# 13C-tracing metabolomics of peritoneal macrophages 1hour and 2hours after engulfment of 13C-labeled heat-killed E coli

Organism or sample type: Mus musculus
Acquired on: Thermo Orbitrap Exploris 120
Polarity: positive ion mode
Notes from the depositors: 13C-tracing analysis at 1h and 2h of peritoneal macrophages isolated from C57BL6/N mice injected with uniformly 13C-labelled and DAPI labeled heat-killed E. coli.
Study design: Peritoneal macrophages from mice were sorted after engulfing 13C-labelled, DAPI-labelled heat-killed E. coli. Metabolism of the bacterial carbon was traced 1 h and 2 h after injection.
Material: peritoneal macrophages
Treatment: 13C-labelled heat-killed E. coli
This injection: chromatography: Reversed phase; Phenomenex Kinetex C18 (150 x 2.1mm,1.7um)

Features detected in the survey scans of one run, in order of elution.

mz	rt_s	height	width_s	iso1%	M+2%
414.960	36	1.0e5	1	-	-
110.027	36	1.0e5	1	-	-
332.956	36	9.8e4	1	-	-
319.949	36	9.3e4	2	-	-
346.987	36	9.3e4	1	-	-
93.065	36	8.9e4	1	-	-
174.075	36	7.6e4	1	-	-
262.103	36	7.4e4	2	-	-
182.022	36	6.9e4	1	-	-
137.071	36	6.6e4	1	-	-
216.063	36	6.1e4	2	-	-
120.066	37	1.0e6	2	5	-
289.945	37	8.2e5	2	-	-
227.944	37	5.2e5	1	-	-
285.903	37	3.7e5	1	-	-
253.008	37	2.7e5	3	-	-
153.077	37	2.4e5	2	-	-
347.903	37	2.4e5	1	-	-
287.900	37	2.4e5	1	-	-
254.824	37	2.3e5	2	-	-
305.919	37	2.2e5	1	-	-
164.029	37	2.2e5	2	-	-
409.904	37	2.0e5	1	-	-
229.942	37	1.6e5	1	-	-
243.918	37	1.6e5	1	-	-
102.055	37	1.6e5	2	-	-
343.862	37	1.5e5	2	-	-
176.103	37	1.5e5	1	-	-
140.904	37	1.4e5	2	-	-
436.941	37	1.4e5	1	-	-
214.051	37	1.4e5	2	-	-
248.124	37	1.4e5	2	-	-
296.821	37	1.2e5	2	-	-
361.003	37	1.2e5	1	-	-
339.021	37	1.2e5	1	-	-
301.877	37	1.2e5	1	-	-
314.779	37	1.1e5	2	-	-
193.983	37	1.1e5	1	-	-
192.987	37	1.1e5	3	-	-
340.803	37	1.0e5	2	-	-
198.085	37	9.9e4	1	-	-
124.079	37	9.2e4	1	-	-
369.885	37	9.1e4	1	-	-
349.900	37	9.0e4	1	-	-
387.922	37	8.8e4	1	-	-
235.967	37	7.4e4	2	-	-
427.844	37	7.1e4	1	85	-
425.878	37	6.6e4	1	-	-
396.764	37	5.5e4	2	-	-
248.197	37	1.0e6	2	10	-
192.024	37	8.5e5	2	7	-
114.066	37	5.7e5	1	-	-
214.006	37	3.3e5	2	-	-
96.922	37	2.9e5	3	-	-
280.847	37	2.8e5	2	-	-
256.821	37	2.8e5	2	-	-
205.068	37	2.6e5	2	-	-
311.983	37	2.4e5	2	-	-
238.863	37	2.0e5	2	-	-
333.965	37	1.9e5	2	-	-
282.844	37	1.7e5	2	-	-
271.965	37	1.7e5	1	-	-
151.071	37	1.7e5	2	-	-
278.881	37	1.6e5	3	-	-
207.998	37	1.4e5	1	-	-
198.862	37	1.4e5	2	-	-
382.866	37	1.3e5	3	-	-
199.069	37	1.2e5	2	-	-
187.144	37	1.1e5	1	-	-
290.001	37	1.0e5	2	-	-
229.980	37	9.2e4	1	-	-
260.862	37	9.0e4	2	-	-
298.818	37	8.4e4	2	-	-
249.983	37	8.3e4	1	-	-
527.159	37	7.5e4	2	-	-
358.821	37	7.4e4	2	-	-
356.777	37	6.4e4	2	-	-
391.924	37	6.2e4	1	-	-
400.806	37	6.2e4	2	-	-
318.970	37	6.0e4	2	-	-
270.106	37	5.9e4	2	-	-
336.839	37	5.5e4	2	-	-
80.948	37	1.1e6	2	-	-
180.904	37	6.5e5	3	-	-
119.090	37	6.3e5	1	-	-
262.907	37	6.2e5	3	-	-
222.889	37	5.7e5	2	-	-
348.090	37	4.2e5	2	-	-
177.087	37	3.5e5	2	-	-
235.092	37	3.3e5	2	-	-
82.945	37	3.1e5	2	-	-
323.011	37	2.9e5	1	-	-
326.108	37	2.2e5	2	-	-
224.886	37	2.0e5	2	-	-
138.907	37	1.9e5	2	-	-
284.889	37	1.7e5	3	-	-
257.074	37	1.6e5	2	-	-
221.113	37	1.4e5	1	-	-
320.866	37	1.4e5	2	-	-
370.072	37	1.3e5	2	-	-
279.191	37	1.3e5	1	-	-
219.027	37	1.2e5	2	-	-
196.865	37	1.1e5	2	-	-
338.806	37	1.0e5	2	-	-
272.795	37	9.2e4	2	-	-
114.074	37	8.9e4	3	-	-
240.860	37	8.7e4	2	-	-
398.761	37	7.8e4	2	-	-
377.146	37	7.2e4	2	-	-
404.848	37	6.9e4	2	-	-
374.735	37	6.1e4	2	-	-
196.878	37	5.9e4	2	-	-
221.051	37	5.9e4	2	-	-
124.938	37	5.5e4	3	-	-
365.105	37	3.2e5	2	13	-
212.043	37	3.1e5	3	-	-
218.114	37	2.2e5	2	-	-
235.165	37	2.1e5	1	-	-
154.059	37	1.8e5	1	-	-
74.060	37	1.6e5	1	-	-
342.847	37	1.5e5	3	-	-
165.991	37	1.3e5	1	-	-
276.119	37	1.3e5	2	-	-
133.074	37	1.3e5	1	-	-
568.185	37	1.2e5	2	-	-
258.865	37	1.1e5	2	-	-
216.015	37	9.0e4	3	-	-
112.896	37	8.8e4	2	-	-
125.037	37	8.7e4	1	-	-
240.925	37	8.2e4	5	-	-
546.203	37	7.5e4	1	-	-
124.023	37	7.3e4	1	-	-
136.048	37	6.7e4	1	-	-
300.863	37	5.9e4	2	-	-
274.839	37	5.9e4	2	-	-
354.780	37	5.5e4	2	-	-
161.092	38	3.8e5	1	-	-
219.098	38	3.0e5	1	-	-
158.922	38	2.6e5	3	-	-
277.176	38	1.6e5	1	-	-
332.095	38	1.5e5	1	-	-
183.074	38	9.8e4	1	-	-
310.113	38	8.8e4	1	-	-
263.146	38	7.8e4	1	-	-
271.090	38	7.3e4	1	-	-
80.050	38	6.8e4	3	-	-
69.045	38	5.5e4	2	-	-
191.103	38	2.6e5	2	-	-
389.973	38	2.3e5	2	-	-
255.145	38	2.1e5	1	-	-
406.132	38	1.3e5	1	-	-
205.082	38	1.3e5	2	-	-
263.087	38	1.2e5	2	-	-
119.081	38	1.1e5	1	-	-
201.087	38	1.1e5	1	-	-
241.080	38	9.3e4	1	-	-
213.085	38	8.8e4	2	-	-
332.562	38	8.4e4	1	-	-
244.129	38	6.7e4	3	-	-
107.967	38	6.7e4	1	-	-
447.932	38	5.5e4	2	-	-
384.150	38	5.5e4	1	-	-
347.025	38	4.7e5	1	-	-
325.043	38	4.0e5	1	-	-
369.007	38	1.6e5	1	-	-
208.982	38	1.5e5	6	-	-
277.103	38	1.2e5	1	-	-
134.118	38	7.1e4	1	-	-
244.079	38	7.0e4	1	-	-
487.950	38	6.3e4	5	-	-
130.602	39	1.1e6	2	-	-
260.197	39	5.5e5	2	14	-
367.991	39	5.1e5	2	11	-
244.093	39	3.7e5	1	-	-
370.052	39	3.3e5	1	-	-
135.084	39	2.3e5	1	-	-
266.075	39	2.1e5	1	-	-
131.104	39	1.4e5	1	-	-
282.179	39	1.2e5	2	-	-
217.118	39	1.1e5	1	-	-
223.064	39	8.7e4	4	-	-
383.965	39	6.8e4	4	-	-
582.061	39	6.3e4	5	-	-
230.964	39	6.2e4	4	-	-
359.044	39	5.4e4	1	-	-
230.096	39	1.1e6	1	9	-
247.042	39	1.0e6	1	7	-
324.059	39	4.8e5	1	-	-
338.182	39	4.8e5	1	16	-
386.047	39	4.7e5	1	-	-
274.187	39	3.8e5	1	-	-
169.595	39	2.3e5	1	-	-
112.051	39	2.2e5	2	-	-
337.062	39	1.9e5	3	-	-
346.041	39	1.8e5	1	-	-
263.016	39	1.4e5	2	-	-
232.129	39	1.2e5	2	-	-
408.029	39	1.2e5	1	-	-
74.096	39	9.4e4	1	-	-
179.048	39	6.7e4	3	-	-
